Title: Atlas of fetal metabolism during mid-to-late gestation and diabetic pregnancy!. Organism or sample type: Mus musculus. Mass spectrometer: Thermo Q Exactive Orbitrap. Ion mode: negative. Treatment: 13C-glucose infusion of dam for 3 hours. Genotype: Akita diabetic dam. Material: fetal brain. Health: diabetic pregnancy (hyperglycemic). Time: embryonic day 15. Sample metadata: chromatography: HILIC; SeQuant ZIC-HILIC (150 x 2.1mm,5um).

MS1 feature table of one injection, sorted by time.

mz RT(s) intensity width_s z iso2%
131.0699 344 1.5e4 22 - -
182.9360 347 1.8e5 60 - -
149.0440 347 1.4e5 22 - -
140.9848 347 1.1e5 41 - -
258.9202 347 6.6e4 47 - -
390.9804 347 5.4e4 35 - -
154.9459 347 4.4e4 57 - -
145.0604 347 4.3e4 31 - -
165.0754 347 3.9e4 28 - -
177.0394 347 3.8e4 28 - -
206.0656 347 3.6e4 22 - -
127.9975 347 3.5e4 28 - -
173.9564 347 3.1e4 60 - -
320.0612 347 2.0e4 22 - -
166.1100 347 1.9e4 38 - -
360.1040 347 1.9e4 16 - -
296.0726 347 1.8e4 19 - -
210.9851 347 1.7e4 28 - -
254.0331 351 2.3e5 22 - -
88.0389 351 1.9e5 22 - -
187.1075 351 1.3e5 22 - -
132.0288 351 1.2e5 41 - -
365.0350 351 8.7e4 72 - -
222.0430 351 7.6e4 22 - -
218.0296 351 7.2e4 28 - -
114.0502 351 6.9e4 16 - -
305.0618 351 5.6e4 19 - -
191.0489 351 5.4e4 22 - -
184.9888 351 5.2e4 19 - -
429.1501 351 4.4e4 50 - -
184.9533 351 3.7e4 116 - -
196.0276 351 3.5e4 35 - -
288.0206 351 3.4e4 22 - -
240.0538 351 3.4e4 25 - -
215.0916 351 3.0e4 66 - -
292.0466 351 2.8e4 19 - -
205.0816 351 2.7e4 22 - -
134.9716 351 2.7e4 41 - -
138.0214 351 2.6e4 13 - -
362.9683 351 2.3e4 22 - -
238.0299 351 2.2e4 12 - -
179.0339 351 2.2e4 16 - -
187.0598 351 2.1e4 69 - -
343.0623 351 2.1e4 32 - -
197.9565 351 1.9e4 57 - -
257.9239 351 1.7e4 22 - -
226.0116 351 1.6e4 26 - -
361.1495 351 1.4e4 28 - -
226.0380 354 2.6e5 22 - -
170.9956 354 2.3e5 41 - -
131.0448 354 2.1e5 22 - -
114.0680 354 1.3e5 22 - -
236.0039 354 1.1e5 31 - -
212.0222 354 9.7e4 19 - -
242.0402 354 6.7e4 25 - -
336.8975 354 5.8e4 38 1 -
305.0105 354 4.6e4 19 - -
235.9527 354 4.3e4 25 - -
128.0088 354 3.9e4 22 - -
137.0261 354 3.8e4 131 - -
180.0929 354 3.7e4 19 - -
253.0305 354 3.4e4 28 - -
115.0516 354 3.2e4 22 - -
116.9270 354 3.2e4 35 - -
232.0640 354 3.0e4 32 - -
173.0442 354 2.9e4 170 - -
201.0868 354 2.8e4 28 - -
306.0831 354 2.7e4 13 - -
162.0394 354 2.4e4 41 - -
313.0032 354 2.3e4 44 - -
329.1234 354 1.9e4 50 - -
323.0724 354 1.9e4 12 - -
208.9337 354 1.8e4 13 - -
342.1330 354 1.7e4 12 - -
389.9840 354 1.7e4 28 - -
377.1552 354 1.6e4 35 - -
354.0308 357 2.7e5 19 1 -
117.0646 357 1.8e5 25 - -
252.1081 357 1.1e5 22 - -
229.0471 357 8.0e4 22 - -
405.1031 357 6.9e4 16 - -
166.0166 357 6.7e4 25 - -
118.0680 357 6.1e4 25 - -
182.9958 357 6.0e4 97 - -
399.0952 357 6.0e4 16 - -
413.1352 357 5.5e4 19 - -
369.0975 357 4.9e4 22 - -
218.0214 357 4.5e4 22 - -
361.1395 357 4.4e4 13 - -
594.2085 357 4.1e4 16 - -
180.0008 357 3.5e4 16 - -
317.1109 357 3.4e4 19 - -
402.0921 357 3.0e4 16 - -
312.1191 357 2.8e4 13 - -
371.1086 357 2.6e4 19 - -
223.0715 357 2.6e4 16 - -
277.0856 357 2.5e4 19 - -
406.9012 357 2.4e4 29 - -
281.0508 357 2.3e4 41 - -
102.0627 357 2.3e4 144 - -
217.1183 357 2.3e4 16 - -
339.0926 357 2.1e4 13 - -
112.0390 357 1.8e4 60 - -
184.9486 357 1.7e4 29 - -
254.0705 357 1.5e4 35 - -
334.9905 360 2.5e5 19 1 -
348.0860 360 2.2e5 19 1 24
239.0027 360 1.9e5 19 - -
372.0925 360 1.6e5 25 1 -
316.9799 360 1.5e5 19 - -
114.0414 360 1.4e5 25 - -
182.9548 360 1.4e5 196 - -
135.0110 360 1.2e5 38 - -
135.0442 360 9.5e4 19 - -
354.0822 360 9.2e4 25 - -
167.0118 360 7.1e4 19 - -
184.9322 360 5.7e4 88 - -
333.9942 360 5.6e4 16 - -
114.0701 360 5.2e4 19 - -
238.0063 360 4.8e4 19 - -
282.0835 360 3.9e4 22 - -
163.0387 360 3.9e4 22 - -
333.0114 360 3.7e4 16 - -
94.9689 360 3.5e4 79 - -
315.9836 360 3.4e4 13 - -
194.9047 360 3.3e4 32 - -
378.1028 360 2.6e4 16 - -
255.0352 360 2.5e4 28 - -
411.0884 360 2.4e4 25 - -
276.0537 360 2.3e4 13 - -
190.0707 360 2.2e4 13 - -
86.0233 360 2.1e4 81 - -
137.0351 363 2.4e5 22 - -
295.0833 363 2.0e5 25 1 -
308.9943 363 1.6e5 19 - -
182.9883 363 1.4e5 100 - -
182.9341 363 1.2e5 19 - -
211.0383 363 9.8e4 28 - -
114.0865 363 9.4e4 28 - -
159.0761 363 7.4e4 22 - -
135.0224 363 7.3e4 32 - -
294.0871 363 5.1e4 22 - -
331.0695 363 5.1e4 22 - -
180.1286 363 3.8e4 19 - -
338.0023 363 3.7e4 16 - -
114.0580 363 3.4e4 25 - -
290.0874 363 3.3e4 16 - -
144.0652 363 2.8e4 87 - -
152.5332 363 2.6e4 22 - -
93.0162 363 2.3e4 141 - -
314.0177 363 2.2e4 16 - -
164.0374 366 2.4e5 19 - -
328.0593 366 1.3e5 34 1 -
363.1528 366 7.9e4 16 - -
252.0651 366 6.8e4 25 - -
220.0816 366 6.3e4 25 - -
184.9514 366 4.3e4 134 - -
141.0655 366 4.1e4 22 - -
330.0660 366 4.1e4 19 - -
182.9440 366 3.3e4 66 - -
135.0488 366 3.3e4 38 - -
339.1912 366 3.2e4 15 - -
160.0600 366 2.7e4 19 - -
114.0183 366 2.5e4 122 - -
232.0930 366 2.1e4 28 - -
156.0765 366 2.0e4 16 - -
170.0810 366 1.9e4 91 - -
244.1183 366 1.7e4 41 - -
245.1134 369 1.2e5 19 - -
159.0397 369 9.3e4 22 - -
236.0766 369 7.9e4 22 - -
362.1016 369 7.2e4 19 - -
356.0647 369 5.3e4 16 - -
175.0714 369 5.1e4 22 - -
502.2753 369 4.3e4 18 - -
290.0606 369 3.8e4 22 - -
132.0652 369 3.7e4 34 - -
291.0647 369 2.7e4 15 - -
347.0243 369 2.6e4 44 - -
207.0330 369 2.3e4 35 - -
286.9981 369 1.9e4 12 - -
97.0256 369 1.8e4 15 - -
174.0760 369 1.7e4 44 - -
100.0390 369 1.7e4 12 - -
160.0965 373 1.1e5 22 - -
355.0509 373 7.5e4 25 - -
347.0572 373 4.7e4 15 - -
361.1241 373 4.1e4 22 - -
120.0652 373 3.4e4 22 - -
216.0865 373 3.3e4 44 - -
193.0342 373 2.9e4 15 - -
224.9981 373 2.8e4 18 - -
195.0738 373 2.8e4 16 - -
175.0236 373 2.3e4 25 - -
193.0706 373 2.2e4 15 - -
110.0233 373 1.6e4 25 - -
220.1180 376 2.4e5 22 1 -
103.0022 376 2.2e5 28 - -
73.0280 376 1.7e5 28 - -
262.1290 376 1.6e5 19 - -
